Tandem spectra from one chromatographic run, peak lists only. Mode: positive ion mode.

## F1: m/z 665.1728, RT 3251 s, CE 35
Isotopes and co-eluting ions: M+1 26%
285.1383;999  533.2274;459  579.1790;79  489.3141;53  447.2205;53  647.3282;41  270.1292;25  621.4209;25  242.1462;23  646.4794;19  610.1627;12  534.4188;11

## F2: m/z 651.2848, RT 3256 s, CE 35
271.1364;999  519.1855;618  433.2153;71  565.2103;41  475.2321;28  403.2949;23  633.2950;18  313.2217;11

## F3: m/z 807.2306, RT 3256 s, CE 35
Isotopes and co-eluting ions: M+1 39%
271.1341;999  519.1973;978  789.4623;220  559.2797;214  788.3292;115  645.3911;72  541.1113;71  775.4241;59  771.3041;37  520.2172;34  627.4413;32  433.2407;32  757.3215;25  313.2529;23  367.2315;23  659.4006;22  676.3880;20  501.1706;18  763.4609;17  686.9471;16  743.3123;15  613.1996;15

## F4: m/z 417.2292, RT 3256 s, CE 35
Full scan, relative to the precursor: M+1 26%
399.3557;999  353.3508;132  398.4731;103  371.3322;55  355.3774;51  337.2408;26  335.2557;24  329.3727;17  352.6962;17  328.2287;15  241.2925;14  323.2185;11  217.1811;11  253.2325;10

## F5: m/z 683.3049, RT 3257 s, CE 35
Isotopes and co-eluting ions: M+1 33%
503.4171;999  499.2961;754  665.5530;448  319.3509;289  459.4387;261  639.4896;179  329.2104;147  664.6245;147  498.5525;141  368.8345;135  485.3796;125  415.3914;104  553.3904;102  439.3425;96  373.2581;91  502.3444;83  537.3536;75  607.5320;74  655.3164;66  347.2426;66  393.4290;63  638.5601;61

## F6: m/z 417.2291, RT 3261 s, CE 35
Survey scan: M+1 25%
399.3224;999  353.2588;167  355.3118;55  371.4283;45  337.2956;28  335.2845;22  325.3534;21  328.2552;21  329.3828;19  381.3824;17  323.3606;12  241.1553;11  269.2573;10

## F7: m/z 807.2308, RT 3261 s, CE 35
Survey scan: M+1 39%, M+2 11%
271.0615;999  519.2624;881  789.3867;338  559.3582;166  645.3815;117  788.3966;105  771.2560;65  775.4386;63  627.4655;51  272.1039;46  518.6324;37  757.2010;34  367.2959;28  313.2356;23  541.3613;23  658.5071;21  676.4685;20  433.0433;18  632.2226;17  520.3106;16  644.3130;15  770.3029;15

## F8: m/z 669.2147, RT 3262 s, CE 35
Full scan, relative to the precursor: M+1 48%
651.2978;999  650.5768;774  323.2762;379  311.0782;269  607.4078;264  501.3553;203  375.1360;181  601.7123;180  539.0720;175  341.2006;172  522.5048;151  452.3257;148  592.2463;147  521.5571;143  647.6848;143  635.5403;141  604.3218;135  609.3013;134  645.4553;130  632.9641;118  605.5814;117  506.4059;117

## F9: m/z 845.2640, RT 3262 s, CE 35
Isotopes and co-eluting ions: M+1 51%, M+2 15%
801.2362;999  827.4157;717  778.2849;535  275.2800;519  826.3707;460  835.7487;347  774.6356;346  808.0135;343  515.9072;342  736.4439;332  814.6224;325  794.4874;319  815.4584;315  283.1470;300  800.0217;280  271.2024;279  767.5146;258  711.7191;233  433.1626;216  666.3855;206  769.6726;203  698.2772;202

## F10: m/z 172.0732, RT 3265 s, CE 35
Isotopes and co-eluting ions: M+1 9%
130.8783;999  153.9725;200  144.0918;49  126.0974;42  89.0233;29  155.0378;19  142.1328;17  84.9969;16  80.9450;12  90.0122;12  149.0964;12

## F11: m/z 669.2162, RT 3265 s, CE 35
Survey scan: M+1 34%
651.1098;999  323.1841;249  511.8546;134  659.8624;116  357.2836;115  657.0556;113  652.8220;108  492.3103;94  341.1467;92  537.3306;92  649.1946;85  507.2552;84  585.4241;82  247.2225;81  651.9424;80  604.1799;71  619.3297;71  630.8035;71  339.1875;69  595.1410;69  607.3604;66  490.3648;63

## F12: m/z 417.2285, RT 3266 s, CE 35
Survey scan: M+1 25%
399.3253;999  353.3440;147  398.4888;132  371.2876;59  355.4377;43  335.1994;27  325.3268;21  337.3654;19  381.3327;19  329.3879;17  209.1573;17  328.3513;16  241.2215;13

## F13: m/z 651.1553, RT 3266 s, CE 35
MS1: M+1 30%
271.1035;999  519.2693;599  565.2452;51  433.1763;42  403.2396;26  475.1991;19  633.2919;17  501.2140;12  632.5536;10

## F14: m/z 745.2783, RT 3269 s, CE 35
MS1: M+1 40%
727.3937;999  709.3979;269  597.3336;178  726.3288;128  271.0778;91  579.3417;68  547.2693;56  596.4167;54  708.5546;52  417.4586;40  433.1946;40  614.3072;28  691.2474;20  615.2735;19  499.1997;16  651.3734;15  416.8057;14  578.4088;14  595.3680;13  449.3926;12  311.1932;11

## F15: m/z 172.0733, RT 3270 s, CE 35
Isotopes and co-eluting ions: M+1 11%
131.0092;999  154.0126;157  143.8964;41  148.9307;24  129.9050;23  89.0491;18  126.1513;18  111.8932;17  90.1077;17  157.1812;16  135.9196;10

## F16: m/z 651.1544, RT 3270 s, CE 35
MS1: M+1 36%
271.1151;999  519.2117;557  433.2296;50  565.3016;49  475.2832;30  403.2945;25  633.4750;17  607.2280;14  468.9998;12  501.2383;10

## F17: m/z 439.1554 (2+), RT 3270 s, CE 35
365.1251;999  374.0771;273  311.1972;212  401.1498;135  365.7844;115  567.3740;101  430.3087;80  419.3129;51  599.3695;50  595.3502;48  725.3257;48  322.1882;47  310.3188;44  421.2934;33  569.3914;31  181.0180;30  374.8167;27  420.3502;26  131.0434;24  747.3503;24  491.3517;21  601.2965;21

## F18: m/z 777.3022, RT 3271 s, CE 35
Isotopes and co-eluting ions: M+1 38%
759.3426;999  741.4195;464  758.4395;269  629.3442;165  611.3998;158  740.5610;111  647.3557;83  723.3804;76  593.3890;68  610.5366;51  575.4522;43  628.6529;39  683.3067;38  665.4866;35  726.4314;32  705.3012;30  646.2319;28  701.5010;27  449.0927;26  525.3928;25  431.3120;23  533.3684;20

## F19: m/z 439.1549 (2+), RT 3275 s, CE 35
365.1435;999  374.0008;206  311.2064;162  401.1511;112  365.7975;82  567.2816;67  430.3671;61  595.2413;53  419.2946;51  725.4354;35  322.1301;35  599.2654;32  310.1295;31  429.6770;26  421.3754;26  747.3712;25  569.4213;25  491.3601;25  356.1569;25  130.9597;24  374.7971;22  420.4133;22

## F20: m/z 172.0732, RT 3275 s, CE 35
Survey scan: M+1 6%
130.9368;999  154.0478;241  144.0291;44  130.0429;34  127.9239;18  112.0966;15  142.1888;14  126.0578;13  157.0425;11  148.9095;11

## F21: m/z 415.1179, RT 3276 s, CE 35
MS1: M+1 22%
397.0896;999  369.0445;325  241.0267;273  207.1613;219  208.9326;138  379.0311;123  396.4343;101  265.1731;84  329.1512;81  191.0156;44  163.0296;35  189.0988;26  283.1915;23  174.9914;18  351.0887;17  311.1814;11  361.1068;11  397.7007;10

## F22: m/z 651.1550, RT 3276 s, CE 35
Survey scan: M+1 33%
271.1703;999  519.1740;619  565.2518;44  433.1570;39  403.1097;25  475.2972;23  607.3032;17  469.1040;16  633.2854;14  501.2602;13  313.1569;12  476.3251;11

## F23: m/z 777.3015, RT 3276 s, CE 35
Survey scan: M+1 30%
759.3124;999  741.4623;496  758.4913;246  611.3878;218  629.4439;177  647.2893;120  593.3372;88  646.2341;50  740.3829;41  628.2494;39  683.5042;38  575.3470;38  431.4138;34  723.5165;32  722.7104;28  705.4550;26  614.4127;25  277.0762;25  499.3517;24  271.2520;23  701.6760;21  592.1630;20

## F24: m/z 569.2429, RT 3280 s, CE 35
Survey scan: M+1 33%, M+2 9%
389.3000;999  551.4615;33  371.3828;18  511.3510;17  390.4170;15  493.3066;14

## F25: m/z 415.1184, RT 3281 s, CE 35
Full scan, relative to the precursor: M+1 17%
397.0841;999  369.1605;307  240.9757;265  207.1140;172  208.9689;130  379.1678;110  329.1527;63  265.0998;61  191.0156;46  283.2264;32  162.9858;22  189.1438;18  351.1597;12  311.1700;11

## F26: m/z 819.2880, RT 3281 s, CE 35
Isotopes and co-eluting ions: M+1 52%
689.3501;999  671.4078;715  801.4277;699  688.4149;290  800.6243;280  613.3620;196  670.5103;181  653.5064;131  595.2700;123  743.3414;89  725.3854;63  519.2590;58  567.4375;56  437.3125;43  577.4636;42  271.1695;34  612.2519;27  742.3712;27  652.7357;25  594.4955;20  672.2519;19  724.5687;19

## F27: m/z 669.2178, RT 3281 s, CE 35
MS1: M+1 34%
651.3792;999  323.2933;760  625.3220;430  650.4971;363  637.3483;327  633.4202;226  521.3634;224  605.2944;203  531.2747;185  471.1169;183  572.6414;180  501.3669;175  341.2593;171  421.8007;155  493.2903;152  630.2276;149  619.4706;143  537.5952;141  446.7667;127  289.0821;125  606.9542;124  624.3246;122

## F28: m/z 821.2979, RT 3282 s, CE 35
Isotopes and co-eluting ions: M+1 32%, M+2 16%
803.4866;999  802.4511;559  690.3430;345  691.3410;289  672.4076;230  673.4070;219  689.5756;94  671.5873;58  785.4204;43  614.4257;42  597.3931;40  596.3452;39  654.4130;39  655.4874;33  615.3643;32  745.3900;29  784.4757;26  726.2966;23  613.5639;23  727.3677;22  744.2891;22  568.4372;17

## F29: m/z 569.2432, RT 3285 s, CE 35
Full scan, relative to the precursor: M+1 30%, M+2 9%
389.2833;999  551.3794;31  390.3593;24  371.3864;21  493.4431;17  511.3018;11  423.4083;11

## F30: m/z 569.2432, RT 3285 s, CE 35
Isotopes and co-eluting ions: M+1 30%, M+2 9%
389.3473;999  390.3623;221  551.3611;35  371.3518;19  493.4466;18  511.4005;16  423.2023;10

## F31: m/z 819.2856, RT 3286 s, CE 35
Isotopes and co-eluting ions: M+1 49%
689.3728;999  801.4095;813  671.4073;800  688.5409;382  800.4077;231  613.3911;200  670.5378;198  595.4028;143  653.3640;135  743.5142;76  567.2460;66  725.3389;56  519.2432;52  612.4763;49  577.3708;36  437.3626;30  271.1180;28  652.5098;24  543.4626;24  742.8696;24  594.3287;23  783.2743;22

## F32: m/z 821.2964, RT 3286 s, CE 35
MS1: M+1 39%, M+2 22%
803.4377;999  802.3674;510  690.3922;407  672.5263;255  691.3709;235  673.4874;202  671.6096;76  689.4755;71  614.3588;69  596.2369;45  615.3367;43  655.4280;40  597.3807;35  744.2805;33  785.4588;33  654.6047;28  727.3475;23  784.3207;22  613.3431;14  568.3691;14  726.3929;14  510.9122;13

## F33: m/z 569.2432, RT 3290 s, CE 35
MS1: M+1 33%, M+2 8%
389.2850;999  390.2289;30  551.4003;28  371.3920;21  511.4162;17  493.2366;14  423.3776;11

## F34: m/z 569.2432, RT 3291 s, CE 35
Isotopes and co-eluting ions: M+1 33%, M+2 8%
389.3417;999  390.3704;235  551.3535;39  371.3871;19  493.3942;17  511.3781;17  552.5026;11

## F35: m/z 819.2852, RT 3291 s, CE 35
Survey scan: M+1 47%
689.3556;999  671.4189;654  801.4166;602  688.5688;341  800.6280;215  613.3622;191  670.5046;186  595.2059;152  653.3896;96  743.4126;73  725.5274;49  577.2382;38  519.2867;35  271.0582;33  567.5306;32  612.4346;30  437.3827;25  690.2317;21  783.3632;20  652.6324;20  672.5077;16  257.3081;16

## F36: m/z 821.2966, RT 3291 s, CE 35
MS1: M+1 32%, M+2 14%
803.4213;999  802.4196;470  690.3796;336  691.3582;225  673.3951;222  672.4514;172  689.3439;79  671.7014;61  614.3650;54  655.5140;31  654.4477;28  744.3982;27  785.5334;26  615.3989;25  597.4106;24  596.4202;21  784.4996;21  745.3466;19  613.2649;19  726.3008;13  727.4858;13  595.3312;12

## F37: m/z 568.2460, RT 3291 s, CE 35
389.3347;999  388.3278;350  550.3397;47  371.3718;19  423.3557;18  492.4296;15  551.3831;14  491.3031;13  549.3661;13  390.3544;12  493.3756;12  510.3983;11

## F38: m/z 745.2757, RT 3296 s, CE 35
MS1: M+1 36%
727.3430;999  709.3788;545  579.4786;438  597.3707;342  726.4833;229  708.5754;142  651.3339;108  493.2917;59  578.6150;57  596.4894;56  615.3435;55  449.2633;55  633.4474;54  417.2515;53  669.3696;47  691.4811;30  271.1740;30  433.2622;30  475.3280;27  555.3013;27  389.3252;26  399.2896;26

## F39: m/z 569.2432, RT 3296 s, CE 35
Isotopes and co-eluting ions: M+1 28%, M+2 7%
389.3262;999  390.3072;250  551.3434;38  371.3300;19  493.3314;15  511.4769;14  552.3515;13

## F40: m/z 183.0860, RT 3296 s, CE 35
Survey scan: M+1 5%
164.9979;999  147.0067;598  128.9655;113  141.9779;64  68.9398;43  111.0173;31  99.0267;24  87.0154;11

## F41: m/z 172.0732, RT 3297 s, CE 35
130.8935;999  153.9656;151  143.8837;33  155.0905;27  90.0708;18  88.9424;18  126.0424;12

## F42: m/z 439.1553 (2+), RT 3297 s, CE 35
365.1389;999  374.0908;209  311.1398;127  430.0666;101  401.3788;92  567.2585;78  365.7918;72  595.2556;50  322.2357;46  421.3169;40  599.4305;37  400.7150;36  310.1226;33  725.3989;31  375.0247;22  267.2411;22  181.0993;22  491.3368;21  363.0812;19  153.1870;19  335.2059;18  419.3507;18

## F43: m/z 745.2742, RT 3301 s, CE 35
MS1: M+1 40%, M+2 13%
727.3712;999  709.3480;575  579.3751;567  597.3304;370  726.4796;182  651.3772;90  708.5692;81  633.4565;70  615.2966;59  449.3604;58  399.3329;46  417.3084;46  596.4084;40  493.4367;39  669.3140;38  475.3144;36  578.3331;34  691.4210;28  277.0691;20  555.2289;17  561.3525;15  469.1668;14

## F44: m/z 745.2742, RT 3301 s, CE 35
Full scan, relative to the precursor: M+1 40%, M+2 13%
727.3135;999  709.3554;525  579.3682;381  597.3487;334  728.4003;118  651.3881;64  710.3821;57  615.3516;44  633.3168;42  493.2648;41  580.4059;41  417.2762;36  449.2910;35  669.3115;28  598.3479;27  691.4260;23  475.3245;23  399.3532;20  277.1891;15  555.3207;14  547.3894;13  435.3635;13

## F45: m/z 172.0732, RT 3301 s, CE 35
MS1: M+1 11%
130.9935;999  154.0679;153  129.9867;32  89.0714;20  111.9966;18  157.0499;16  144.0896;15  90.0812;13  143.0539;10

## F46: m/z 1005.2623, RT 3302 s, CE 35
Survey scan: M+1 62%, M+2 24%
975.3287;999  519.2270;131  987.4365;117  986.4354;54  991.5874;39  439.1129;31  703.2177;26  857.5768;26  915.5455;23  337.3849;22  897.4598;21  918.8824;20  980.4952;15  355.2036;12  340.9979;11  475.4177;11  492.9999;10

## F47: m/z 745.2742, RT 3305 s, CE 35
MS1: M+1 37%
727.3360;999  709.2667;669  579.2727;563  597.4029;380  726.5357;221  651.4922;84  449.3520;54  633.4805;50  493.2359;50  615.3979;49  399.3610;49  669.4067;43  475.3751;37  596.3469;34  417.3715;32  614.5786;32  691.5274;29  277.1392;26  433.2424;25  341.3138;20  555.2277;18  511.4468;16

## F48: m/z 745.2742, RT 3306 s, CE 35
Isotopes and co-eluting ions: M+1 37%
727.3017;999  709.3774;476  579.3552;367  597.3718;316  728.3823;84  615.2482;53  651.4136;51  493.3138;46  710.3832;42  449.3757;37  633.3420;33  580.4156;29  669.3255;29  417.3361;27  475.3710;26  691.3831;26  399.3295;23  277.1489;20  598.3501;20  341.2864;14  433.3932;11  555.3952;11

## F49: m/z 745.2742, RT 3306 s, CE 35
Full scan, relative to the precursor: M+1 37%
728.2760;999  710.3815;532  580.3701;367  598.3716;260  271.2108;200  729.3300;177  433.2094;91  711.4290;90  579.3489;67  652.5206;63  597.3605;59  581.4583;58  599.4252;58  634.3157;42  585.3601;40  616.3516;40  692.4003;34  670.4796;31  418.2933;28  494.4169;25  450.2945;22  277.1093;21

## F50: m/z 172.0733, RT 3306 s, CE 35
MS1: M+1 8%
130.9675;999  154.0468;91  88.9412;18  144.1806;16  155.1312;11  125.9683;10

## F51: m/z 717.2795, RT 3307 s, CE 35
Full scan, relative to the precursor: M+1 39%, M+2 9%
569.3666;999  641.3948;179  568.4301;167  587.3384;63  586.2087;35  640.4250;34  699.3904;33  551.2820;29  698.4168;25  336.3069;13  335.3401;11

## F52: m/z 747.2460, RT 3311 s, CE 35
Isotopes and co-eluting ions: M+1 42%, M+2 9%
271.0652;999  728.3028;813  433.1454;639  710.3700;390  729.3422;266  598.3445;228  580.3740;215  585.2883;169  579.5524;98  581.4529;87  711.4760;85  599.3465;56  597.2713;54  652.3312;54  616.3288;45  634.3771;33  670.3380;30  313.1710;25  450.3832;23  419.3351;22  692.4733;21  617.4503;19

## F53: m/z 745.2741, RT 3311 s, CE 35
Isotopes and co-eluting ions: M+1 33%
727.3586;999  579.3784;481  709.3980;464  597.3940;318  726.3298;196  708.6100;129  596.6920;81  651.4673;78  615.3439;63  417.2492;56  578.4552;44  449.2203;38  614.3857;38  493.3253;36  669.4922;35  633.4686;35  475.3351;33  668.5836;27  399.3881;27  691.6276;23  433.1793;20  277.1264;19

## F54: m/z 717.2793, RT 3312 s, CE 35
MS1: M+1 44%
569.3792;999  641.4240;146  568.3201;122  587.3640;50  699.4977;35  640.5165;30  586.3925;24  551.3727;21  407.3840;10

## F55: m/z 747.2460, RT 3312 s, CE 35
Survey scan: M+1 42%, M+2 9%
271.0898;999  433.1044;602  729.3387;233  272.1150;180  434.2137;156  585.4792;106  730.4651;93  711.3796;65  599.4514;62  586.4242;38  581.3889;38  617.3483;30  313.2887;21  619.3297;21  584.7730;20  567.4232;19  598.6240;18  367.0704;18  712.4601;17  603.4172;17  653.4219;17  575.7334;15

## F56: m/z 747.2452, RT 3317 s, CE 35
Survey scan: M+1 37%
271.0815;999  433.1754;631  728.3064;348  710.3387;188  729.5278;145  585.4009;120  580.4554;111  598.3955;107  599.3957;67  711.4461;58  617.4575;40  616.2783;33  597.4423;33  581.4339;32  567.3810;32  419.2561;32  418.3361;27  437.2874;26  436.2927;19  652.4395;19  313.2298;19  670.4759;17

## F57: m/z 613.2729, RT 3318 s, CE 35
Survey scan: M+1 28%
581.3344;999  563.4099;189  580.6061;129  595.3804;54  594.5893;11

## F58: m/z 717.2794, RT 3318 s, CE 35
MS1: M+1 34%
569.3770;999  641.5400;142  568.4891;101  587.3356;57  640.9263;54  699.4511;52  551.3884;27  586.4960;18  570.2386;17  698.4910;13

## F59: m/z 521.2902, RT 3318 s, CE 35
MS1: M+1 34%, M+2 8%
391.2808;999  503.3204;198  373.2949;42  359.2726;41  341.3129;28  453.3564;28  471.3633;25  489.3831;19  323.3410;14  485.4445;13  435.2489;11

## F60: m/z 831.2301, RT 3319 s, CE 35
519.3074;999  271.1236;770  433.2213;80  583.2533;61  813.1249;61  651.2974;48  475.2898;48  313.3282;35  745.2577;32  403.4114;29  561.3071;25  277.1052;21  799.7687;21  379.1978;18  501.2404;16  272.0839;11

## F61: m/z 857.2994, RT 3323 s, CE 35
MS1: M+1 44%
839.4633;999  838.4498;290  519.3049;176  724.9250;158  732.4052;155  355.1237;132  764.4944;121  811.2919;113  271.2482;113  433.2950;113  673.4491;110  802.6828;110  797.5605;100  821.6317;100  827.2523;94  840.2170;92  809.1800;90  623.3422;89  689.1678;87  489.4028;85  809.8048;80  707.4578;75

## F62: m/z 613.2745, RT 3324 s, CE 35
581.4305;999  580.7894;235  563.3038;201  595.4698;70  594.5875;19

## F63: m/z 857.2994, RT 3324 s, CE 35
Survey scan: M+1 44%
839.5823;999  840.4067;710  796.4984;529  337.3497;482  779.6519;376  355.2292;351  447.8474;326  827.4511;287  525.3702;270  711.4089;270  728.4063;260  480.2283;259  485.5344;256  746.2465;248  625.5320;244  709.1966;240  688.5712;233  710.4113;225  757.0533;219  808.7037;216  561.2125;200  533.4406;200

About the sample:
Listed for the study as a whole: Petroselinum crispum, blank sample
Acquired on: LTQ-FT (Thermo Fisher Scientific)
Sample: cultivar: Paramount; tissue: root; treatment: cultivation shelf grown, 15N labeled
Study: LC-MS analysis of parsley
Repository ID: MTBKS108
